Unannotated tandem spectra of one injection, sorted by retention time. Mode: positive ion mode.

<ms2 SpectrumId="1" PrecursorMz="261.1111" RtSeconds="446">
<mz>261.1122 147.1156 177.1127 109.1031 207.1303 121.0277 117.0710 161.1351 225.1409 259.2838 245.2227</mz>
<intensity>999 248 234 220 220 200 179 165 165 145 131</intensity>
</ms2>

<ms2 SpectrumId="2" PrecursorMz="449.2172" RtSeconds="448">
<mz>449.2161 133.0897 139.0363 443.3949 246.2277 446.7961 251.2561 446.2847 189.1137 89.0620 239.1552 254.1337 376.1262 438.1978</mz>
<intensity>999 106 97 97 92 92 83 78 75 72 72 70 70 70</intensity>
</ms2>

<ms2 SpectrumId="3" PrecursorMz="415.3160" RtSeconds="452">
<mz>175.1324 115.1128 117.0920 233.1758 173.1508 115.0761 99.0796 115.1350 135.1169 229.1957 273.2556 193.1193 118.0969 407.2674</mz>
<intensity>999 736 657 541 375 250 245 222 194 194 185 180 157 157</intensity>
</ms2>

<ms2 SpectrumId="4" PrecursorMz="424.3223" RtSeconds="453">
<mz>115.1121 173.1547 175.1343 117.0917 233.1738 81.0310 101.0951 176.1332 174.1540 231.1949 173.1303 185.1363 191.1667 349.2700</mz>
<intensity>999 999 769 658 623 328 320 187 146 135 133 133 130 125</intensity>
</ms2>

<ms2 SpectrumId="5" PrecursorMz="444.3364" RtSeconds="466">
<mz>117.0916 175.1340 233.1749 115.1129 173.1524 115.0752 291.2172 118.0955 99.0820 349.2607 176.1359 101.0961 292.2198 174.1531</mz>
<intensity>999 460 305 258 188 120 112 67 64 61 56 54 48 44</intensity>
</ms2>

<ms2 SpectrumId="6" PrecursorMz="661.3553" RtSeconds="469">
<mz>661.3552 541.4040 542.4114 117.0940 581.4357 557.4007 659.4102 245.0630 414.2462 253.1088 109.0632 238.0772 109.0362 164.1161</mz>
<intensity>999 142 105 98 78 69 62 61 61 59 57 55 53 53</intensity>
</ms2>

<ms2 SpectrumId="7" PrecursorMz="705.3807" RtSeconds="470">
<mz>705.3823 585.4271 586.4352 605.4615 603.4396 684.4729 604.4432 239.0816 184.0699 703.4107 671.4940 353.1330 357.2503 487.2843</mz>
<intensity>999 170 77 61 58 57 53 51 47 45 42 41 41 40</intensity>
</ms2>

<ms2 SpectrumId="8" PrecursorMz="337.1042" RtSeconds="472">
<mz>337.1056 158.9860 335.2206 335.1822 273.2527 334.1422 133.9736 291.2708 167.1434 127.9934</mz>
<intensity>999 240 180 173 140 140 133 127 87 40</intensity>
</ms2>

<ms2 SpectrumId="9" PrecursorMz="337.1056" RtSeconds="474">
<mz>337.1005 154.0776 156.9934 149.1417 107.0884 304.0303 335.1729 273.1043 335.2203 159.8710 273.2590 115.9659 319.2161 128.0632</mz>
<intensity>999 176 132 126 121 121 121 115 110 88 88 82 82 33</intensity>
</ms2>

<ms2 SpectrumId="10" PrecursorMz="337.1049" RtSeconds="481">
<mz>337.1063 177.0146 262.2553 335.1879 114.0929 237.2184 319.3068 318.2991 109.0989 249.1302 151.0988 89.0676 291.1621 335.2936</mz>
<intensity>999 130 126 118 110 102 102 97 93 85 81 77 77 65</intensity>
</ms2>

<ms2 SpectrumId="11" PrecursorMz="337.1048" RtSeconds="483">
<mz>337.1032 335.2195 117.0900 161.0967 335.1721 300.8778 319.1869 163.1124 180.9973 245.8491</mz>
<intensity>999 155 136 89 89 84 84 61 61 47</intensity>
</ms2>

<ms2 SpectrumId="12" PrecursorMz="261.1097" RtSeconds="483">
<mz>261.1087 251.9093 244.0165 236.8894 207.1181 214.8732 259.2797 227.1706 207.0952</mz>
<intensity>999 345 318 236 218 191 191 145 109</intensity>
</ms2>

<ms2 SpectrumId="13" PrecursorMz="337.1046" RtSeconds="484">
<mz>337.1019 335.1662 319.1583 171.1756 296.3216 335.2121 299.1669 327.2567</mz>
<intensity>999 251 116 109 109 88 75 68</intensity>
</ms2>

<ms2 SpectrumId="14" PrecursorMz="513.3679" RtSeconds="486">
<mz>117.0915 173.1537 115.1118 175.1325 233.1745 231.1962 101.0951 174.1569 291.2171 81.0325 185.1333 349.2570 118.0963 115.0754</mz>
<intensity>999 899 654 434 405 375 272 270 198 177 170 163 122 119</intensity>
</ms2>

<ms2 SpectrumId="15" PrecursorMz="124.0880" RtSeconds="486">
<mz>124.0873 107.0656</mz>
<intensity>999 459</intensity>
</ms2>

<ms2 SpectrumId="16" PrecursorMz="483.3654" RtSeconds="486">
<mz>483.3651 173.1568 481.5649 481.3690 214.1561 229.1383 233.1499 133.0881 477.9812 371.2176 433.7150 95.0899 117.0966 393.1813</mz>
<intensity>999 488 410 318 294 263 263 256 256 248 248 232 225 225</intensity>
</ms2>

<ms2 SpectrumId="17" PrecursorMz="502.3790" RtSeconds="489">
<mz>117.0916 175.1341 115.1131 173.1546 233.1747 115.0758 349.2589 291.2180 231.1958 118.0951 101.0950 99.0820 174.1548 234.1788</mz>
<intensity>999 719 694 468 331 172 111 107 84 66 65 64 63 61</intensity>
</ms2>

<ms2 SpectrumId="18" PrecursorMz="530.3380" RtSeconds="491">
<mz>530.3394 115.1114 247.0489 249.0622 173.1542 207.0137 262.0683 117.0923 251.0565 115.0756 191.0219 463.2291 407.3013 135.1055</mz>
<intensity>999 701 572 526 473 420 404 359 359 282 275 259 252 244</intensity>
</ms2>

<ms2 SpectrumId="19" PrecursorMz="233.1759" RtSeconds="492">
<mz>193.1085 156.9935 190.1477</mz>
<intensity>999 944 333</intensity>
</ms2>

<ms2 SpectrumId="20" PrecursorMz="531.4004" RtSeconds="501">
<mz>117.0913 115.1120 175.1326 173.1532 233.1753 291.2162 115.0748 234.1774 101.0964 231.1968 174.1569 118.0944 176.1362 99.0806</mz>
<intensity>999 632 476 464 268 134 111 100 91 73 70 68 59 50</intensity>
</ms2>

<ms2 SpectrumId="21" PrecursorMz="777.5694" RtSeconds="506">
<mz>777.5682 115.1116 233.1785 774.6130 164.1161 600.4531 396.7349 157.1253 319.7458 496.3265 513.2928 174.0643 217.1651 414.4247</mz>
<intensity>999 79 66 64 61 57 55 53 53 53 53 52 52 52</intensity>
</ms2>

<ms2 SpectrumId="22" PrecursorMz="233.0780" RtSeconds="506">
<mz>233.0784 209.2474 175.1221</mz>
<intensity>999 216 108</intensity>
</ms2>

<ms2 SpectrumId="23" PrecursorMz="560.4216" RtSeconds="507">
<mz>117.0924 115.1130 175.1334 173.1535 233.1753 231.1964 291.2142 176.1409 81.0311 101.0986 115.0763 234.1804 99.0763 174.1543</mz>
<intensity>999 924 738 655 559 337 330 233 226 215 197 197 172 165</intensity>
</ms2>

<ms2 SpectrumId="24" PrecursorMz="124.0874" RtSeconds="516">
<mz>124.0873 123.0868 124.0520 123.9145</mz>
<intensity>999 143 119 86</intensity>
</ms2>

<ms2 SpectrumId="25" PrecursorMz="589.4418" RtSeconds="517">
<mz>117.0918 115.1126 175.1319 173.1529 233.1761 291.2162 115.0729 101.0962 176.1366 159.1381 349.2600 292.2177 587.5549 102.1048</mz>
<intensity>999 785 597 439 352 312 189 163 146 135 135 129 124 121</intensity>
</ms2>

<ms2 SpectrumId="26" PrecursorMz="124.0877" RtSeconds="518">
<mz>124.0879 107.0471</mz>
<intensity>999 154</intensity>
</ms2>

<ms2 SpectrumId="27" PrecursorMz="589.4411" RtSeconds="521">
<mz>117.0918 115.1123 173.1547 175.1335 233.1753 291.2178 115.0764 101.0970 174.1575 176.1360 231.1939 349.2608 234.1775 407.3004</mz>
<intensity>999 805 650 608 398 170 119 113 95 81 79 79 71 63</intensity>
</ms2>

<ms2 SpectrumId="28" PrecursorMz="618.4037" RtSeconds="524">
<mz>175.1326 117.0913 115.1120 618.4090 173.1528 423.1963 231.1914 232.1966 249.0642 233.1762 101.0973 157.1183 349.2678 307.1006</mz>
<intensity>999 740 697 489 410 395 359 295 295 288 244 244 237 230</intensity>
</ms2>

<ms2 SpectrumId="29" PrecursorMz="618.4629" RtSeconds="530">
<mz>117.0921 173.1543 115.1125 175.1335 233.1759 291.2174 349.2586 115.0768 231.1962 174.1571 101.0966 118.0954 234.1794 176.1371</mz>
<intensity>999 836 755 560 379 193 139 126 101 87 85 82 80 80</intensity>
</ms2>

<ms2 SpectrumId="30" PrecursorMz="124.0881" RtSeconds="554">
<mz>124.0862 123.9646 123.0939 124.1456</mz>
<intensity>999 170 88 88</intensity>
</ms2>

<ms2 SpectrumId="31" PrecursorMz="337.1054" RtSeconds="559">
<mz>337.1067 191.0744 170.0655 176.0727 281.1372 301.1831 320.9624</mz>
<intensity>999 313 271 229 195 119 85</intensity>
</ms2>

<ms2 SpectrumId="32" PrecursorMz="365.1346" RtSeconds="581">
<mz>365.1377 101.0711 237.1046 173.1488 243.1033 157.1231 207.0900 348.3263 253.1948 322.2833 152.8958</mz>
<intensity>999 314 287 268 259 222 213 204 194 176 55</intensity>
</ms2>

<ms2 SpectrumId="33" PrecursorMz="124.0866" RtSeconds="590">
<mz>124.0865 123.0926 124.5115 124.1917</mz>
<intensity>999 259 77 60</intensity>
</ms2>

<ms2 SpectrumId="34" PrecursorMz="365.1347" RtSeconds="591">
<mz>365.1401 206.8864 308.2042 317.1697 308.1552 195.1030 363.1658 115.1139 214.1036 215.2678</mz>
<intensity>999 218 218 218 193 168 168 126 126 126</intensity>
</ms2>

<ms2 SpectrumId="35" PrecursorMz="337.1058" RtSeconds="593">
<mz>337.1028 267.1699 293.1187 335.1503 282.8286 335.1603 335.3059 296.9669 219.0093 268.1636 279.1233 335.2127 335.1751 218.0437</mz>
<intensity>999 103 96 96 90 86 86 83 76 69 69 69 65 59</intensity>
</ms2>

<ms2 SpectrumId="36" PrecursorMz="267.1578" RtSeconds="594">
<mz>267.1552 203.1084 213.1110 249.1359 190.1281 249.2145 250.1428 249.1862 168.1048 265.1296</mz>
<intensity>999 209 203 189 182 182 169 155 135 88</intensity>
</ms2>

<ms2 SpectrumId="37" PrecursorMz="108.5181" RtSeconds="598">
<mz>98.0140 100.0326 88.9996 106.0315 100.0161 100.9449 90.9491 74.9332 91.9317</mz>
<intensity>999 588 544 544 514 485 470 441 397</intensity>
</ms2>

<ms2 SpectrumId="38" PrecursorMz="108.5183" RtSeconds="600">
<mz>98.0128 89.9642 87.0033 97.0084 96.0096 89.9396 101.0070 79.8930 92.0062 74.9401 106.0090 90.9480 86.9413 105.0148</mz>
<intensity>999 368 333 315 307 289 289 280 263 254 237 228 219 219</intensity>
</ms2>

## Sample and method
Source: Homo sapiens
Mass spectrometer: maXis
Material: skin swab, upper back
Method: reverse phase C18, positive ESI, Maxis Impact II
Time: Week 11
Clinical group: healthy
Study: Lululemon clothes study
